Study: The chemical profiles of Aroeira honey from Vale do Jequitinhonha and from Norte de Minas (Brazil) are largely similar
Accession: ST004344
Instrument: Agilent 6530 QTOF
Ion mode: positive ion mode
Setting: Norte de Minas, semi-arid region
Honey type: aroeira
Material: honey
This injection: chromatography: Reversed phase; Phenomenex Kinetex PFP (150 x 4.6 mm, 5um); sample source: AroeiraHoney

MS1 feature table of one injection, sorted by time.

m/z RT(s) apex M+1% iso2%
180.066 177 1.8e3 - -
229.028 177 1.4e3 - -
280.997 177 1.1e3 - -
273.060 177 1.0e3 - -
276.075 177 1.0e3 - -
219.045 177 9.8e2 - -
154.086 177 2.9e3 - -
241.943 177 1.8e3 - -
144.021 177 1.2e3 - -
117.935 177 1.2e3 - -
182.535 177 1.0e3 - -
259.079 178 2.0e3 - -
288.108 178 1.8e3 - -
436.060 178 1.3e3 - -
289.048 178 1.2e3 - -
201.037 178 9.9e2 - -
126.091 178 3.9e3 - -
126.055 178 3.8e3 - -
122.096 178 3.8e3 - -
121.029 178 3.0e3 - -
279.158 178 1.7e3 - -
231.015 178 1.5e3 - -
123.045 178 1.5e3 - -
348.130 178 1.4e3 - -
273.185 178 1.1e3 - -
247.078 179 2.4e3 - -
272.964 179 2.2e3 - -
217.120 179 1.9e3 - -
322.150 179 1.7e3 - -
315.157 179 1.3e3 - -
360.156 179 1.2e3 - -
239.016 179 1.0e3 - -
255.268 179 1.0e3 - -
167.031 179 2.1e3 - -
202.106 179 1.5e3 - -
130.050 180 1.4e3 - -
295.013 180 1.2e3 - -
333.111 180 1.1e3 - -
460.204 180 9.9e2 - -
233.030 180 1.9e3 - -
171.113 180 1.2e3 - -
277.049 180 1.1e3 - -
453.031 180 9.9e2 - -
150.076 181 1.6e3 - -
174.989 181 1.2e3 - -
142.992 181 1.1e3 - -
272.568 181 1.0e3 - -
316.994 181 3.3e3 - -
329.083 181 2.4e3 - -
126.968 181 1.7e3 - -
329.175 181 1.3e3 - -
274.131 181 1.2e3 - -
168.959 181 1.2e3 - -
213.082 181 1.0e3 - -
125.024 182 1.2e3 - -
302.084 183 1.7e3 - -
249.042 183 1.5e3 - -
112.955 183 1.2e3 - -
265.023 183 4.3e3 - -
146.086 183 2.7e3 - -
244.941 183 1.7e3 - -
202.108 183 1.4e3 - -
158.084 183 1.1e3 - -
479.048 183 1.1e3 - -
172.097 184 4.0e3 - -
144.066 184 3.7e3 - -
130.992 184 2.2e3 - -
140.961 184 1.4e3 - -
112.992 184 1.0e3 - -
273.182 184 1.0e3 - -
173.012 184 1.0e3 - -
111.055 184 1.0e3 - -
286.092 184 1.0e3 - -
394.171 184 1.9e3 - -
114.056 184 1.3e3 - -
377.106 184 1.2e3 - -
441.298 184 1.0e3 - -
261.095 185 2.3e3 - -
180.975 185 1.4e3 - -
322.152 185 1.2e3 - -
287.074 185 1.5e3 - -
159.022 186 1.2e3 - -
129.006 186 1.1e3 - -
276.998 186 1.1e3 - -
140.959 186 1.8e3 - -
361.111 186 1.2e3 - -
332.134 186 9.9e2 - -
216.978 187 2.0e3 - -
252.957 187 1.9e3 - -
156.102 187 1.5e3 - -
322.147 187 1.4e3 - -
298.115 187 1.4e3 - -
189.011 187 1.1e3 - -
102.946 187 9.9e2 - -
146.081 187 1.8e3 - -
393.100 187 1.7e3 - -
113.023 187 1.1e3 - -
144.981 188 2.0e3 - -
160.097 188 1.1e3 - -
109.051 188 1.1e3 - -
415.072 188 1.1e3 - -
125.071 188 2.7e3 - -
242.063 188 1.4e3 - -
259.083 188 1.2e3 - -
102.128 188 1.2e3 - -
122.097 189 3.4e3 - -
247.042 189 1.6e3 - -
122.965 189 1.6e3 - -
109.944 189 1.3e3 - -
130.992 189 1.7e3 - -
305.087 189 1.7e3 - -
170.080 189 1.1e3 - -
196.952 189 1.1e3 - -
142.085 189 9.8e2 - -
290.091 190 1.3e3 - -
142.906 190 1.1e3 - -
189.015 190 9.9e2 - -
264.134 190 3.0e3 - -
161.066 190 2.9e3 - -
245.121 190 1.9e3 - -
239.017 191 1.4e3 - -
353.302 191 1.4e3 - -
303.121 191 1.2e3 - -
273.183 191 1.0e3 - -
110.068 191 1.0e3 - -
241.028 191 1.0e3 - -
198.113 191 2.0e3 - -
349.069 191 1.3e3 - -
120.045 191 1.0e3 - -
179.071 192 1.1e3 - -
279.161 192 1.1e3 - -
287.077 192 1.0e3 - -
249.042 192 1.6e3 - -
200.042 192 1.5e3 - -
244.944 192 1.4e3 - -
105.033 192 1.2e3 - -
142.945 192 1.1e3 - -
152.071 193 4.4e3 - -
305.125 193 1.4e3 - -
112.048 193 1.0e3 - -
241.944 194 2.3e3 - -
110.009 194 1.9e3 - -
303.149 194 1.4e3 - -
162.074 194 1.3e3 - -
254.994 194 1.3e3 - -
156.104 194 1.2e3 - -
246.134 195 2.0e3 - -
155.019 195 1.6e3 - -
174.114 195 1.2e3 - -
174.991 195 1.1e3 - -
232.132 195 3.3e3 - -
393.297 195 3.0e3 - -
161.061 195 2.5e3 - -
169.009 195 1.5e3 - -
272.969 195 1.1e3 - -
124.990 196 1.2e3 - -
272.963 196 1.0e3 - -
142.993 196 1.2e3 - -
249.045 196 1.1e3 - -
244.941 197 1.5e3 - -
134.892 197 1.2e3 - -
113.962 199 1.7e3 - -
159.021 199 1.0e3 - -
464.377 199 1.0e3 - -
259.080 199 3.5e3 - -
138.964 199 2.4e3 - -
142.086 199 1.4e3 - -
172.097 200 4.0e3 - -
126.091 200 2.1e3 - -
142.088 200 1.2e3 - -
122.097 200 3.7e3 - -
109.944 200 2.7e3 - -
232.132 200 2.6e3 - -
122.965 200 2.0e3 - -
130.994 200 1.4e3 - -
273.105 200 1.2e3 - -
250.084 200 1.1e3 - -
217.068 201 3.1e3 - -
333.113 201 1.6e3 - -
187.058 201 1.2e3 - -
424.183 202 1.6e3 - -
186.113 202 1.6e3 - -
319.102 202 1.3e3 - -
379.126 202 1.0e3 - -
112.995 202 1.0e3 - -
312.115 202 3.3e3 - -
150.077 202 2.8e3 - -
274.133 202 2.7e3 - -
437.126 202 2.3e3 - -
182.083 202 2.2e3 - -
200.128 202 2.1e3 - -
380.188 202 1.7e3 - -
140.958 202 1.6e3 - -
378.175 202 1.6e3 - -
107.050 202 1.5e3 - -
320.170 202 1.5e3 - -
344.136 202 1.5e3 - -
140.107 202 1.5e3 - -
288.142 202 1.4e3 - -
451.142 202 1.3e3 - -
318.154 202 1.3e3 - -
130.122 202 1.3e3 - -
144.066 202 1.3e3 - -
423.089 202 1.3e3 - -
288.107 202 1.2e3 - -
310.146 202 1.2e3 - -
491.138 202 1.1e3 - -
237.087 202 1.0e3 - -
303.069 203 4.5e3 - -
399.140 203 3.9e3 - -
274.093 203 3.5e3 - -
324.154 203 2.9e3 - -
226.070 203 2.7e3 - -
276.092 203 2.5e3 - -
231.085 203 2.5e3 - -
317.121 203 2.3e3 - -
437.134 203 2.2e3 - -
114.056 203 2.1e3 - -
142.122 203 2.0e3 - -
331.101 203 2.0e3 - -
361.110 203 1.9e3 - -
360.165 203 1.7e3 - -
124.111 203 1.6e3 - -
296.075 203 1.6e3 - -
290.159 203 1.5e3 - -
305.086 203 1.5e3 - -
345.076 203 1.4e3 - -
509.145 203 1.4e3 - -
102.128 203 1.3e3 - -
180.069 203 1.2e3 - -
123.044 203 1.1e3 - -
124.896 203 1.0e3 - -
158.117 203 2.5e3 - -
122.968 203 1.6e3 - -
287.078 203 1.2e3 - -
136.991 203 9.9e2 - -
158.154 204 1.4e3 - -
166.959 204 1.3e3 - -
141.002 204 9.8e2 - -
254.996 204 1.8e3 - -
135.080 204 1.1e3 - -
129.054 205 1.3e3 - -
275.111 205 1.1e3 - -
137.964 206 1.1e3 - -
140.955 206 1.8e3 - -
100.957 206 1.3e3 - -
252.954 206 1.2e3 - -
381.081 206 1.0e3 - -
121.029 208 3.7e3 - -
109.944 208 2.4e3 - -
134.060 208 1.8e3 - -
122.965 208 1.8e3 - -
441.297 208 1.5e3 - -
125.928 208 1.1e3 - -
151.030 208 1.0e3 - -
122.097 209 3.8e3 - -
315.158 209 2.3e3 - -
329.171 209 2.1e3 - -
111.044 209 1.9e3 - -
371.315 209 1.2e3 - -
924.015 209 1.1e3 - -
179.070 209 1.1e3 - -
116.929 209 1.0e3 - -
279.160 209 1.8e3 - -
353.302 209 1.4e3 - -
140.958 210 1.9e3 - -
152.982 210 1.5e3 - -
391.285 210 3.8e3 - -
149.059 210 1.6e3 - -
329.175 210 1.5e3 - -
341.271 210 1.0e3 - -
112.956 211 1.9e3 - -
270.970 211 1.0e3 - -
273.185 211 1.4e3 - -
419.318 211 1.0e3 - -
141.959 212 1.2e3 - -
239.016 213 1.3e3 - -
122.054 213 1.1e3 - -
175.921 214 1.1e3 - -
170.996 214 1.8e3 - -
138.965 215 2.5e3 - -
156.959 215 1.2e3 - -
175.919 215 1.0e3 - -
185.043 215 1.0e3 - -
414.270 216 2.5e3 - -
138.056 216 1.3e3 - -
441.297 216 1.4e3 - -
234.148 217 1.2e3 - -
142.907 217 1.1e3 - -
129.055 217 1.1e3 - -
144.103 217 1.1e3 - -
238.069 219 1.1e3 - -
252.959 219 1.0e3 - -
240.942 219 2.6e3 - -
152.903 220 1.8e3 - -
109.944 220 1.5e3 - -
122.096 221 2.9e3 - -
254.994 221 1.8e3 - -
130.052 221 1.4e3 - -
441.803 221 1.3e3 - -
256.083 221 1.0e3 - -
149.058 221 1.9e3 - -
130.049 221 1.6e3 - -
122.968 222 1.9e3 - -
303.069 222 1.4e3 - -
315.156 222 1.4e3 - -
104.009 222 1.2e3 - -
273.187 222 1.2e3 - -
140.958 223 2.0e3 - -
140.986 224 1.2e3 - -
122.057 224 1.2e3 - -
137.046 225 2.1e3 - -
329.085 225 1.9e3 22 -
166.958 225 1.6e3 - -
134.944 225 1.1e3 - -
252.955 225 1.1e3 - -
141.004 225 1.4e3 - -
128.071 226 1.8e3 - -
250.086 226 1.2e3 - -
201.010 227 1.0e3 - -
152.070 227 1.0e3 - -
110.007 227 1.0e3 - -
174.991 228 1.1e3 - -
116.071 228 2.5e3 - -
136.061 228 1.2e3 - -
122.055 229 1.4e3 - -
116.931 229 1.5e3 - -
419.315 229 1.2e3 - -
114.950 230 1.2e3 - -
382.147 230 1.1e3 - -
270.967 230 1.1e3 - -
180.976 230 1.0e3 - -
109.944 232 2.4e3 - -
119.086 232 1.4e3 - -
114.067 232 1.1e3 - -
122.096 233 3.0e3 - -
113.061 233 1.2e3 - -
245.077 233 1.2e3 - -
394.305 233 1.0e3 - -
121.029 233 2.9e3 - -
279.158 233 1.9e3 - -
297.240 234 2.4e3 27 -
315.158 234 1.9e3 - -
255.269 234 1.5e3 - -
186.968 234 1.0e3 - -
113.034 234 2.5e3 - -
157.008 234 1.8e3 - -
329.173 234 1.8e3 - -
353.301 234 1.2e3 - -
943.991 234 1.1e3 - -
279.161 235 1.6e3 - -
271.263 235 1.1e3 - -
110.010 235 1.5e3 - -
174.993 236 1.0e3 - -
254.996 236 9.9e2 - -
130.050 236 1.4e3 - -
273.183 236 1.1e3 - -
114.063 237 9.9e2 - -
392.288 237 1.3e3 - -
125.023 237 9.9e2 - -
137.046 238 2.5e3 - -
100.956 238 1.5e3 - -
111.045 238 1.4e3 - -
240.943 239 2.4e3 - -
126.966 240 1.0e3 - -
371.313 240 1.2e3 - -
441.299 240 1.1e3 - -
175.919 241 1.1e3 - -
109.944 242 1.6e3 - -
407.115 243 1.6e3 - -
102.944 243 1.1e3 - -
329.084 243 1.0e3 - -
250.087 243 1.0e3 - -
140.986 244 1.3e3 - -
127.072 244 1.2e3 - -
276.146 244 1.1e3 - -
144.981 244 1.0e3 - -
219.048 245 1.0e3 - -
129.055 245 1.2e3 - -
234.150 246 1.5e3 - -
128.071 246 1.3e3 - -
271.264 246 1.3e3 - -
120.908 246 1.0e3 - -
419.319 247 9.9e2 - -
129.057 247 1.2e3 - -
113.034 248 1.6e3 - -
141.003 248 1.1e3 - -
179.074 249 1.2e3 - -
156.982 251 2.8e3 - -
126.949 251 1.4e3 - -
263.239 251 1.0e3 - -
138.964 251 2.9e3 - -
167.032 252 1.8e3 - -
419.314 252 1.1e3 - -
337.044 253 1.3e3 - -
207.032 253 1.1e3 - -
113.963 254 2.8e3 - -
254.959 254 1.3e3 - -
123.045 254 1.2e3 - -
315.158 255 1.8e3 - -
